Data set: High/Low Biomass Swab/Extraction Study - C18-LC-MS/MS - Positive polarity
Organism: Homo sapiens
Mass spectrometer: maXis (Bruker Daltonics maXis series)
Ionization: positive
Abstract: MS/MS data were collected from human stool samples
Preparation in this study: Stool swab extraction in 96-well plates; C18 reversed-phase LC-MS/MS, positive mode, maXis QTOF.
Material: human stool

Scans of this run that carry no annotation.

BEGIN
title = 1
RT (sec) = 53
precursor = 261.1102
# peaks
75.046, 26.1
86.096, 50.3
105.030, 34.0
127.041, 19.6
129.102, 20.9
130.048, 23.2
132.101, 51.3
133.961, 19.3
138.021, 19.3
144.081, 18.6
145.112, 21.6
157.135, 19.6
159.035, 23.5
177.080, 19.3
180.021, 18.6
180.961, 23.2
188.066, 19.3
189.079, 32.0
190.065, 20.9
193.003, 22.6
202.110, 24.5
203.143, 21.2
227.163, 25.5
243.133, 47.1
244.093, 19.0
245.130, 30.1
248.038, 19.3
261.114, 100.0
END

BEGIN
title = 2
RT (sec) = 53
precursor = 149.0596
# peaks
79.016, 7.6
84.954, 12.0
84.972, 8.7
93.907, 13.6
96.030, 10.0
103.081, 8.2
105.033, 42.8
107.047, 10.9
107.076, 13.6
111.008, 7.4
113.058, 12.0
113.964, 11.6
115.072, 9.6
120.080, 6.5
130.055, 6.7
131.046, 10.0
132.987, 12.5
133.051, 12.0
133.086, 11.6
137.011, 10.2
138.030, 14.0
138.058, 6.2
139.043, 14.3
139.983, 6.7
143.105, 6.9
146.040, 9.1
147.090, 6.0
149.059, 100.0
END

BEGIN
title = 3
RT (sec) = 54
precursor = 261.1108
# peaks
127.117, 23.7
132.101, 52.5
143.105, 39.9
164.022, 19.0
165.881, 20.9
167.041, 20.3
170.123, 21.2
171.144, 20.3
179.081, 22.8
181.037, 25.6
186.071, 19.6
188.042, 18.0
194.085, 18.0
198.016, 23.4
201.161, 18.0
203.061, 18.7
206.972, 20.6
208.066, 24.7
216.124, 25.3
216.173, 19.6
217.163, 20.9
225.150, 28.8
231.106, 22.2
233.005, 18.4
243.137, 48.7
243.188, 19.3
245.147, 22.8
261.114, 100.0
END

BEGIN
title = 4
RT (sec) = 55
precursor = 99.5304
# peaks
81.069, 69.6
92.066, 6.3
96.011, 79.8
97.030, 100.0
END

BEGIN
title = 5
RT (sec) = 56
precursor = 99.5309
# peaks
81.070, 61.2
88.021, 100.0
90.946, 68.7
97.024, 85.1
END

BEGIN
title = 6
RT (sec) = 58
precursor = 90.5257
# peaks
79.015, 100.0
88.024, 72.9
END

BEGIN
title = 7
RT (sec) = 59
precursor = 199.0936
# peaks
95.047, 23.0
105.030, 23.7
107.053, 25.7
111.041, 20.6
116.974, 23.4
120.078, 21.4
126.028, 21.4
127.079, 21.4
133.096, 22.2
135.084, 20.6
139.075, 23.4
141.057, 21.8
141.088, 20.2
141.961, 20.2
153.090, 21.8
159.027, 22.6
160.863, 21.4
164.068, 23.4
168.055, 22.6
170.975, 26.5
179.065, 21.4
181.090, 45.9
183.101, 21.4
187.124, 27.2
188.050, 21.0
189.055, 23.0
197.077, 23.7
199.094, 100.0
END

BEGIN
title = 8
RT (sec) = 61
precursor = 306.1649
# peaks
97.067, 35.0
102.055, 34.5
105.034, 32.2
132.102, 47.5
144.060, 36.7
147.076, 50.8
159.050, 39.0
166.045, 36.2
174.093, 32.8
175.072, 100.0
184.113, 42.9
185.129, 32.8
197.133, 34.5
213.075, 35.6
218.085, 37.8
219.134, 35.0
233.157, 36.7
236.114, 36.2
237.041, 35.6
243.075, 35.6
245.035, 35.0
248.173, 36.7
263.081, 37.3
276.111, 44.1
288.148, 40.7
290.133, 38.4
295.076, 32.2
306.162, 55.9
END

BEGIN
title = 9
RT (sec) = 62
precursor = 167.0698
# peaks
84.958, 22.6
93.049, 25.5
100.949, 22.6
105.033, 30.6
106.029, 18.5
118.054, 17.8
120.082, 100.0
121.088, 33.1
124.089, 33.4
124.972, 18.2
125.055, 17.2
125.987, 28.7
126.974, 19.4
131.061, 17.8
139.116, 16.9
143.034, 19.1
145.016, 23.6
146.045, 21.0
146.067, 18.2
147.044, 23.3
147.979, 17.2
149.969, 18.2
156.062, 26.8
158.036, 21.0
158.083, 18.2
163.037, 25.8
165.045, 20.4
167.073, 51.9
END

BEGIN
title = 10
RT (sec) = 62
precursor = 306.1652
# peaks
86.096, 53.2
102.057, 43.5
105.034, 39.0
107.051, 51.3
112.077, 44.8
113.057, 42.2
120.081, 46.8
125.097, 41.6
132.101, 93.5
147.076, 52.0
157.064, 44.2
167.077, 40.3
171.084, 43.5
175.071, 83.8
177.046, 37.0
193.073, 38.3
195.076, 43.5
199.064, 79.9
204.048, 40.3
209.051, 44.8
217.049, 57.1
219.134, 100.0
223.904, 48.0
245.074, 42.8
270.145, 72.7
287.110, 49.3
299.074, 40.9
306.166, 81.8
END

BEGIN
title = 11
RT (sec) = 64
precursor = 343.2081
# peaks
105.033, 7.6
111.081, 6.1
126.057, 6.3
141.096, 5.3
146.060, 6.0
157.085, 9.9
159.102, 5.8
163.076, 69.7
165.078, 8.8
165.884, 6.0
166.084, 13.3
183.099, 100.0
184.101, 10.0
198.086, 7.0
202.082, 7.0
248.095, 8.0
253.115, 5.3
266.999, 7.1
277.126, 5.8
279.085, 6.7
282.183, 6.8
286.073, 5.3
291.028, 5.3
313.946, 5.3
315.039, 5.4
317.117, 5.6
327.011, 6.5
341.260, 8.2
END

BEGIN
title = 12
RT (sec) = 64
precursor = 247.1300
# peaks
88.042, 38.7
90.057, 53.0
106.054, 35.1
118.084, 32.7
125.075, 34.5
129.064, 33.3
132.107, 42.3
151.069, 32.7
152.055, 31.0
158.076, 35.7
160.072, 31.0
166.027, 33.9
168.081, 33.3
174.080, 36.3
180.053, 67.3
191.083, 41.1
197.071, 41.7
199.097, 44.0
201.124, 100.0
202.088, 32.7
211.057, 33.3
211.134, 35.1
214.034, 39.3
221.092, 34.5
229.119, 33.3
229.155, 34.5
231.109, 38.1
247.127, 89.3
END

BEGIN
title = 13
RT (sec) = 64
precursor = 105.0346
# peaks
81.898, 19.1
88.040, 29.6
95.055, 27.8
105.032, 100.0
END

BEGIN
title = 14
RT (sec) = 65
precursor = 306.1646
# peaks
106.054, 34.5
125.106, 36.3
126.972, 31.5
132.101, 57.7
134.039, 29.8
147.074, 48.2
155.036, 48.2
164.106, 35.7
175.073, 67.3
182.089, 32.1
182.129, 35.7
186.114, 51.2
191.056, 34.5
195.136, 41.1
203.092, 31.5
205.043, 31.5
218.083, 35.7
219.132, 54.1
220.070, 52.4
235.055, 35.1
245.069, 61.9
247.115, 37.5
259.106, 32.1
270.153, 30.4
282.030, 30.4
288.152, 46.4
290.042, 32.1
306.165, 100.0
END

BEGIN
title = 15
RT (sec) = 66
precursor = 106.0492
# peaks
88.896, 24.5
88.951, 35.1
106.051, 100.0
END

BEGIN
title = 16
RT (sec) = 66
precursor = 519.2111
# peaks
117.056, 7.4
123.117, 7.7
132.074, 11.4
139.036, 7.5
145.083, 7.7
163.078, 8.6
187.873, 8.1
188.071, 100.0
189.071, 10.2
191.009, 6.9
194.953, 6.8
202.017, 8.8
205.096, 66.8
206.096, 15.1
230.071, 6.9
281.145, 6.8
300.144, 9.7
305.128, 8.6
327.068, 8.3
329.092, 8.7
333.096, 7.9
337.112, 7.7
341.120, 9.6
365.129, 7.7
387.140, 6.9
407.146, 8.1
507.502, 7.6
510.521, 8.4
END

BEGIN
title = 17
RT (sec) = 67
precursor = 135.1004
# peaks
89.058, 76.9
97.992, 97.0
113.028, 73.9
116.032, 64.6
116.077, 92.3
117.075, 89.2
117.091, 80.0
118.848, 24.6
125.043, 100.0
131.050, 81.5
135.102, 61.5
END

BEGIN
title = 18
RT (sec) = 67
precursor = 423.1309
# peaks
103.063, 26.8
133.090, 19.9
139.042, 68.4
146.060, 19.6
166.053, 19.2
179.072, 23.4
181.058, 18.2
188.069, 59.8
189.074, 21.7
190.073, 24.4
201.085, 20.3
206.104, 17.9
233.102, 19.9
236.096, 18.9
257.093, 24.4
259.003, 18.6
261.110, 21.0
272.016, 18.9
272.991, 18.9
280.066, 22.7
283.068, 18.6
291.087, 100.0
292.093, 39.2
295.047, 20.3
296.100, 22.3
311.101, 23.7
358.132, 23.7
403.321, 18.2
END

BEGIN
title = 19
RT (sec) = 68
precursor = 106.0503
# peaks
95.025, 55.3
95.053, 47.6
106.049, 100.0
END

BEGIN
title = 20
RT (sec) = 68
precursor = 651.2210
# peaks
133.109, 10.9
188.107, 11.1
197.018, 14.3
205.094, 14.8
232.059, 11.1
309.124, 11.6
335.220, 13.4
336.203, 12.7
337.002, 13.6
337.103, 100.0
338.107, 32.1
339.119, 24.5
340.317, 11.1
347.051, 12.3
347.136, 13.0
357.089, 11.8
358.933, 13.4
375.000, 12.5
414.105, 12.0
418.091, 12.5
425.154, 11.8
427.042, 12.3
428.127, 14.3
432.065, 11.4
492.035, 12.0
561.023, 14.3
580.003, 13.9
630.220, 11.8
END

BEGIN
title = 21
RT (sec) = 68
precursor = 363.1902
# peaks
128.074, 7.5
141.089, 6.7
143.109, 6.3
144.082, 8.9
146.060, 13.5
157.083, 8.3
159.091, 6.2
181.056, 6.1
186.918, 6.3
187.103, 9.7
188.070, 100.0
189.123, 10.4
193.009, 6.4
193.100, 6.5
200.111, 6.7
205.097, 86.8
206.101, 16.3
221.030, 12.3
242.159, 6.2
242.821, 6.7
257.103, 6.7
259.071, 7.0
267.058, 6.4
282.086, 11.6
303.155, 6.1
317.227, 6.1
319.071, 6.2
336.097, 7.6
END

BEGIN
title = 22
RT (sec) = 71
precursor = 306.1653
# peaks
86.098, 59.6
101.069, 40.4
106.052, 49.7
114.068, 46.1
125.099, 48.2
127.146, 49.7
129.019, 40.4
132.100, 80.8
139.053, 48.2
160.057, 42.6
163.071, 47.5
165.042, 39.0
165.122, 38.3
166.058, 39.7
171.068, 54.6
180.083, 44.0
186.068, 48.9
202.130, 46.8
203.035, 41.1
207.095, 44.7
219.098, 40.4
229.101, 40.4
244.081, 44.0
262.109, 39.0
289.118, 59.6
290.272, 41.1
299.053, 44.0
306.167, 100.0
END

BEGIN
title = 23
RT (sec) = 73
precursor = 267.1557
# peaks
102.064, 23.6
123.079, 20.5
137.060, 23.6
143.110, 25.5
147.044, 21.3
149.006, 22.1
149.052, 20.9
151.040, 27.0
166.977, 20.2
167.079, 25.1
170.079, 30.4
182.076, 22.4
187.111, 20.2
188.080, 20.2
197.091, 26.6
199.080, 20.9
203.098, 23.6
205.069, 22.1
207.092, 24.3
229.001, 21.7
229.137, 24.7
245.072, 20.9
249.082, 35.4
249.166, 22.4
254.147, 21.7
255.057, 20.9
257.278, 20.5
267.157, 100.0
END

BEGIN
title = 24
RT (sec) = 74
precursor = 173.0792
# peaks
87.023, 28.2
88.012, 22.3
90.061, 31.7
95.053, 28.7
95.089, 24.3
98.978, 28.2
102.097, 25.2
109.062, 27.2
109.103, 23.8
110.069, 26.2
113.062, 21.8
114.064, 21.8
114.087, 25.7
119.084, 22.8
126.039, 25.7
132.010, 41.1
137.096, 32.7
139.081, 36.6
152.072, 21.8
153.040, 22.8
155.067, 55.5
155.106, 48.5
157.088, 52.0
159.067, 57.4
162.047, 22.8
163.097, 58.4
169.020, 24.8
173.077, 100.0
END

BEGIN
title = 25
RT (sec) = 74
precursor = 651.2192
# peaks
182.022, 11.7
188.064, 12.9
188.091, 11.3
205.098, 17.3
206.101, 12.9
217.058, 15.7
247.050, 12.7
252.025, 12.2
261.065, 12.9
289.084, 14.7
317.025, 12.0
318.996, 14.3
337.104, 100.0
338.109, 51.2
359.174, 17.1
377.194, 10.4
378.075, 16.6
395.102, 11.1
412.197, 12.2
415.145, 18.4
425.010, 12.2
426.216, 11.3
432.098, 20.3
445.235, 10.6
453.064, 14.5
454.046, 11.5
491.343, 12.0
599.032, 15.2
END

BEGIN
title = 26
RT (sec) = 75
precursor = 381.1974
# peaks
105.036, 14.0
141.980, 15.1
146.061, 24.6
157.107, 14.6
183.099, 46.3
183.124, 14.4
188.071, 100.0
189.082, 12.8
199.027, 18.1
205.097, 66.7
207.112, 14.4
208.058, 13.5
223.059, 14.6
223.095, 38.4
224.091, 14.2
225.029, 14.2
226.074, 13.7
226.122, 20.5
227.082, 14.4
235.055, 13.5
235.089, 13.0
241.099, 15.1
251.108, 14.2
267.113, 14.2
289.142, 17.0
318.072, 18.8
347.136, 14.0
363.096, 18.1
END

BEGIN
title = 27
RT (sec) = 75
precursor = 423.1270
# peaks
123.044, 43.9
139.040, 16.9
146.068, 15.8
159.092, 17.2
165.052, 28.7
172.097, 15.2
173.048, 16.3
180.994, 16.6
183.035, 15.5
188.071, 57.2
204.077, 17.2
205.096, 100.0
205.950, 23.9
211.141, 16.1
217.096, 19.7
217.978, 15.8
225.110, 27.1
239.130, 19.2
261.047, 15.5
261.116, 47.3
265.177, 18.3
281.095, 17.2
291.053, 16.6
291.087, 38.0
292.080, 15.2
297.062, 19.7
315.120, 18.0
340.284, 20.8
END

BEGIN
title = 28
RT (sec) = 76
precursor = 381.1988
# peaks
106.048, 12.7
119.080, 13.1
139.867, 12.3
160.092, 10.8
166.074, 10.8
181.090, 13.1
188.071, 35.0
189.076, 23.5
192.074, 13.7
195.059, 15.8
199.069, 12.9
205.099, 100.0
206.097, 15.4
208.058, 11.0
219.054, 24.6
221.027, 14.4
222.066, 11.9
223.048, 13.1
223.094, 26.1
224.106, 12.1
235.089, 12.1
249.123, 10.6
252.069, 25.2
267.094, 11.3
273.043, 11.9
324.102, 10.8
333.159, 22.3
345.006, 11.5
END

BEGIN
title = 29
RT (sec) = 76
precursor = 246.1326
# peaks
85.026, 38.1
115.070, 32.2
115.089, 42.8
123.078, 64.3
126.019, 38.7
127.039, 35.1
130.091, 36.9
134.049, 39.3
136.091, 34.5
143.109, 33.3
167.083, 100.0
171.089, 36.9
172.098, 42.8
179.928, 33.9
180.093, 86.3
182.060, 44.7
187.100, 57.1
199.066, 48.2
205.029, 43.5
217.079, 48.2
222.042, 45.2
222.938, 35.1
224.038, 35.1
229.155, 57.7
230.074, 35.1
235.089, 33.3
236.084, 32.2
246.129, 32.7
END

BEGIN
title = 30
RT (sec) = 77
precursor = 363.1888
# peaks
85.029, 4.1
89.060, 4.4
102.918, 4.6
139.050, 5.2
139.088, 4.4
143.109, 4.4
146.060, 6.7
149.067, 4.5
159.093, 4.1
163.072, 8.3
180.101, 4.2
184.196, 5.2
185.055, 4.4
188.071, 62.8
189.073, 11.8
196.140, 4.7
197.029, 4.9
200.054, 5.1
205.098, 100.0
206.100, 11.6
222.069, 4.3
260.025, 4.1
263.083, 7.7
285.126, 4.1
304.111, 6.0
307.086, 4.7
321.113, 4.4
344.194, 4.5
END

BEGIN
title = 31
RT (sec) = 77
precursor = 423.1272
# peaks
89.063, 20.6
120.085, 16.4
123.043, 23.1
139.040, 24.5
139.071, 19.5
153.000, 20.6
157.080, 19.2
160.996, 22.0
171.115, 21.4
180.988, 18.9
188.071, 25.3
189.078, 16.7
193.085, 17.6
199.061, 16.7
205.099, 53.8
213.023, 19.2
237.007, 20.1
261.111, 28.7
262.115, 17.6
263.025, 24.2
268.082, 19.2
290.089, 16.7
291.086, 100.0
292.091, 21.4
331.068, 17.6
357.165, 16.7
375.170, 21.2
403.189, 17.6
END

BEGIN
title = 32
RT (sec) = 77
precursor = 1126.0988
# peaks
125.155, 6.7
126.104, 6.6
151.861, 7.0
188.071, 45.1
205.097, 100.0
206.101, 21.4
209.086, 10.0
232.924, 10.9
432.003, 7.3
452.946, 6.9
550.907, 8.5
643.067, 6.4
648.033, 8.2
702.971, 7.0
708.956, 7.3
719.082, 7.3
737.728, 8.7
739.738, 7.5
756.050, 10.2
766.511, 7.0
798.089, 9.3
799.786, 8.1
805.633, 6.4
906.936, 6.6
922.010, 22.6
922.190, 9.0
923.011, 11.7
1015.149, 6.9
END

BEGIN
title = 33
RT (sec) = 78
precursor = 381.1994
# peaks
106.048, 14.1
130.066, 14.6
149.059, 16.1
153.050, 14.4
172.875, 16.4
181.090, 14.1
183.100, 43.8
188.070, 88.7
189.073, 22.4
195.125, 14.6
197.085, 15.6
205.098, 100.0
207.053, 15.1
207.098, 16.1
210.088, 15.6
223.093, 20.4
229.047, 17.9
229.071, 15.6
235.065, 13.9
237.059, 23.9
242.047, 17.9
243.997, 14.9
276.031, 14.1
279.125, 15.9
286.053, 15.1
304.129, 17.6
325.094, 14.6
378.973, 14.1
END

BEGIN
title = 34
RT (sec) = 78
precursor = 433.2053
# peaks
116.871, 38.7
118.084, 25.7
132.081, 21.8
172.100, 22.6
181.098, 21.5
185.017, 28.7
188.071, 100.0
196.993, 22.2
199.064, 22.6
200.849, 23.8
205.032, 25.3
205.098, 93.5
205.132, 22.6
206.102, 58.6
217.096, 39.1
219.131, 21.1
224.109, 23.8
233.077, 50.2
238.114, 24.1
239.078, 23.4
245.077, 26.8
262.106, 22.2
275.054, 22.6
286.087, 21.5
293.046, 25.3
350.125, 30.3
389.071, 21.1
431.243, 24.9
END

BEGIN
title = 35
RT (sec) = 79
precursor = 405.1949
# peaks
130.087, 11.5
142.027, 10.2
143.105, 9.6
165.025, 11.0
167.072, 10.7
171.136, 9.8
184.099, 9.8
186.076, 10.5
188.070, 62.9
189.077, 11.0
198.041, 9.6
199.065, 22.7
205.097, 100.0
206.099, 19.8
212.124, 10.0
213.055, 11.0
217.077, 27.2
220.032, 9.8
233.075, 19.5
237.069, 11.7
245.071, 27.9
246.073, 14.9
263.082, 12.2
314.154, 10.3
321.170, 12.5
339.060, 10.0
403.133, 12.0
403.179, 10.2
END

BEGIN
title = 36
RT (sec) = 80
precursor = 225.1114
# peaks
108.049, 40.1
109.066, 48.0
119.052, 32.9
125.042, 52.0
127.046, 39.5
138.086, 44.1
147.117, 32.2
149.104, 32.9
161.135, 61.2
166.080, 46.0
173.045, 34.2
176.085, 42.8
180.032, 46.0
181.085, 46.0
181.120, 32.9
183.097, 32.2
188.962, 36.8
189.061, 46.7
190.098, 42.8
194.069, 48.7
195.092, 41.5
196.074, 42.8
197.010, 37.5
205.041, 65.8
207.054, 33.5
207.139, 40.1
213.113, 34.9
225.110, 100.0
END

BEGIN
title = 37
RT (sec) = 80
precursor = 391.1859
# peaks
119.089, 20.1
144.075, 19.8
154.999, 18.9
156.068, 22.3
159.089, 29.6
183.101, 26.1
188.070, 100.0
188.113, 19.2
189.075, 20.4
189.126, 19.8
191.020, 19.2
204.094, 22.6
205.097, 82.7
206.105, 31.1
209.077, 21.4
216.040, 21.1
216.999, 19.5
218.140, 20.4
229.119, 36.2
231.119, 19.5
233.079, 70.1
235.054, 25.1
238.098, 21.4
263.148, 20.1
303.079, 21.7
327.094, 19.2
332.133, 24.5
371.279, 19.5
END

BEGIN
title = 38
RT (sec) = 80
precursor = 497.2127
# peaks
181.075, 13.0
181.109, 8.1
188.073, 13.7
189.047, 8.1
189.071, 8.2
205.096, 13.2
211.069, 9.0
213.034, 7.3
236.955, 7.8
263.174, 7.8
269.070, 7.0
288.024, 7.8
296.122, 10.4
303.079, 7.8
313.126, 7.3
315.046, 8.2
317.121, 11.3
324.138, 7.8
327.152, 7.3
337.104, 100.0
338.111, 25.9
339.110, 10.1
347.107, 10.0
367.089, 8.5
393.133, 7.0
393.240, 7.7
461.124, 9.8
465.399, 8.0
END

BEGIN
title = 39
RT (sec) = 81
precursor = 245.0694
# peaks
85.031, 33.9
97.989, 34.5
106.050, 34.5
129.095, 40.4
137.051, 33.9
143.111, 57.9
143.815, 42.1
144.060, 41.5
144.107, 45.0
150.100, 35.7
157.060, 33.3
164.902, 40.9
166.061, 34.5
167.086, 100.0
168.091, 38.0
180.095, 80.7
181.044, 46.2
197.042, 33.3
199.024, 38.6
199.065, 89.5
217.070, 35.1
218.066, 41.5
225.080, 34.5
227.052, 45.6
227.086, 37.4
229.119, 43.8
235.091, 32.2
245.072, 98.2
END

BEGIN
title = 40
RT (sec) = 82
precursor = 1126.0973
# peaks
117.060, 16.1
130.832, 12.3
133.100, 11.7
159.095, 16.1
188.071, 94.3
189.075, 18.3
205.099, 100.0
205.231, 14.7
206.096, 14.7
207.004, 13.1
427.095, 13.4
444.028, 13.1
564.943, 12.3
581.009, 16.3
583.571, 22.9
586.047, 16.1
606.177, 16.6
629.696, 12.5
663.111, 15.5
677.979, 22.3
802.184, 13.4
825.197, 14.2
922.010, 33.0
922.129, 17.4
922.221, 17.4
923.014, 26.7
924.027, 13.4
995.080, 12.8
END

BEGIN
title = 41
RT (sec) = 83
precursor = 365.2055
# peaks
128.881, 5.2
143.106, 8.3
144.080, 5.7
146.059, 10.0
159.093, 5.1
170.060, 9.7
180.059, 5.8
181.055, 4.7
183.102, 6.2
184.099, 5.7
188.070, 100.0
189.000, 4.8
189.073, 9.6
189.211, 7.6
205.098, 80.7
205.144, 5.5
206.099, 21.7
207.063, 6.7
222.066, 4.7
223.098, 4.6
228.040, 4.7
231.164, 5.8
249.101, 5.2
257.071, 5.2
259.092, 5.2
261.084, 4.5
270.098, 4.6
284.076, 4.5
END

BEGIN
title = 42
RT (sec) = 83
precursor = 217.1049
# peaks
105.033, 15.1
113.062, 17.0
123.075, 13.5
127.005, 14.1
131.002, 14.8
135.082, 15.4
143.048, 14.5
145.055, 23.0
153.089, 21.1
157.088, 17.9
158.078, 21.4
159.105, 13.8
160.988, 16.0
165.068, 17.6
166.045, 13.8
174.080, 17.9
176.053, 17.6
178.999, 15.1
181.088, 19.2
183.104, 48.4
186.035, 24.2
191.067, 14.5
194.102, 17.9
199.097, 33.0
204.057, 19.2
210.085, 15.7
215.021, 16.0
217.107, 100.0
END

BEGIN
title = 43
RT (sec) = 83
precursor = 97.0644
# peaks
94.383, 34.7
97.065, 100.0
END

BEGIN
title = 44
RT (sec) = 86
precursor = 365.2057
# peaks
127.073, 4.0
143.104, 9.0
144.084, 4.2
146.062, 11.1
151.074, 3.6
181.084, 4.0
183.102, 8.3
185.068, 4.1
187.057, 4.3
188.071, 100.0
189.073, 13.4
190.072, 4.7
195.000, 4.8
200.083, 3.8
205.099, 53.7
205.130, 4.5
206.098, 15.8
207.092, 5.4
223.033, 3.8
245.068, 4.8
283.309, 3.7
284.086, 4.1
286.138, 3.9
288.686, 4.0
295.126, 4.8
301.144, 6.2
303.142, 4.0
363.179, 4.0
END

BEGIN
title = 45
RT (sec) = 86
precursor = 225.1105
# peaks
114.989, 26.4
116.002, 35.8
121.085, 32.8
123.081, 28.9
136.075, 32.3
143.072, 28.9
143.107, 64.2
155.071, 27.4
156.073, 34.3
158.078, 32.3
159.085, 33.8
159.971, 30.8
163.092, 27.9
165.068, 26.9
167.060, 29.9
170.084, 35.8
173.797, 35.8
174.093, 31.8
175.065, 32.3
181.047, 27.9
183.098, 41.3
191.070, 32.8
194.088, 36.8
197.071, 32.8
202.014, 27.4
206.068, 29.9
209.152, 30.3
225.109, 100.0
END

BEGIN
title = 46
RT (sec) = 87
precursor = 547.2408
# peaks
113.968, 10.7
143.112, 11.4
146.057, 16.2
149.059, 10.0
188.070, 73.6
189.067, 15.4
193.051, 11.4
196.051, 9.8
205.013, 11.2
205.097, 100.0
206.101, 22.3
213.040, 10.4
231.037, 11.4
233.084, 21.8
286.952, 10.7
305.079, 9.8
320.988, 10.0
330.139, 12.3
335.122, 12.8
337.104, 48.4
338.111, 20.0
345.058, 10.0
365.131, 10.9
385.156, 17.4
389.136, 9.7
389.183, 10.2
435.021, 9.8
538.988, 11.7
END

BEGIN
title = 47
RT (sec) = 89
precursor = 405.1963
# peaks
138.044, 13.7
143.107, 12.9
146.058, 43.1
155.014, 12.0
159.107, 13.3
163.039, 11.8
169.031, 11.8
181.056, 19.7
181.085, 12.7
188.071, 100.0
199.067, 25.6
201.041, 13.7
203.024, 11.6
205.097, 98.9
206.100, 26.2
211.057, 12.0
233.083, 19.2
243.055, 16.1
245.071, 63.4
246.071, 25.4
251.167, 12.7
260.038, 13.3
263.082, 42.9
287.117, 12.0
353.201, 14.4
359.171, 23.7
364.207, 12.0
389.146, 12.0
END

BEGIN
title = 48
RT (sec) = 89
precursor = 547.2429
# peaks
132.074, 12.7
146.061, 12.7
159.085, 13.4
177.184, 15.3
183.035, 13.2
188.070, 100.0
189.071, 25.9
205.098, 98.8
235.043, 13.6
253.124, 15.1
298.984, 15.1
301.030, 14.1
333.079, 12.5
337.006, 16.9
337.107, 64.9
338.101, 12.7
345.122, 13.2
352.084, 15.3
361.042, 12.5
365.127, 17.7
369.129, 12.9
380.092, 18.1
387.128, 28.2
387.187, 16.0
389.134, 12.9
391.082, 14.4
394.127, 12.9
417.145, 14.1
END

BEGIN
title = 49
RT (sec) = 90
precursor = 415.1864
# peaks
118.084, 10.4
119.091, 12.9
163.006, 8.9
163.072, 8.5
174.138, 8.8
183.107, 8.0
188.070, 100.0
189.079, 12.2
195.011, 8.3
197.018, 8.8
205.096, 62.2
206.104, 18.2
226.117, 9.6
229.122, 9.7
250.978, 9.4
251.104, 8.9
257.096, 10.0
281.128, 9.3
283.149, 9.4
291.126, 11.3
301.140, 11.6
313.069, 9.1
318.134, 8.6
321.120, 8.5
354.214, 9.4
371.114, 8.5
371.164, 8.8
401.176, 10.7
END

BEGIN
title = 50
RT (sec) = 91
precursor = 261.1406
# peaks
122.047, 39.2
132.076, 41.8
132.101, 70.9
142.077, 43.7
143.109, 69.0
146.064, 41.8
151.081, 45.6
152.900, 38.0
153.077, 41.1
155.091, 40.5
165.058, 45.6
170.118, 82.9
172.085, 45.0
176.121, 44.3
180.090, 79.1
181.071, 39.2
198.110, 55.7
199.063, 51.3
201.083, 39.9
204.071, 42.4
215.085, 37.3
221.076, 45.0
227.140, 53.8
229.054, 36.1
243.038, 40.5
244.123, 55.7
245.069, 90.5
245.100, 100.0
END

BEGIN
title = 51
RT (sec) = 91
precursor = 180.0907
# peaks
95.978, 28.4
100.032, 30.3
113.964, 37.4
118.045, 96.1
120.065, 37.4
121.076, 38.1
123.049, 38.1
124.056, 74.2
125.093, 45.8
127.052, 53.6
138.070, 38.7
139.079, 30.3
140.965, 48.4
143.991, 32.9
147.078, 35.5
153.078, 41.3
159.085, 37.4
160.047, 30.3
161.070, 34.2
162.093, 35.5
165.059, 32.3
168.094, 51.0
170.074, 34.2
171.088, 74.2
173.019, 31.0
174.883, 32.9
175.063, 35.5
180.090, 100.0
END
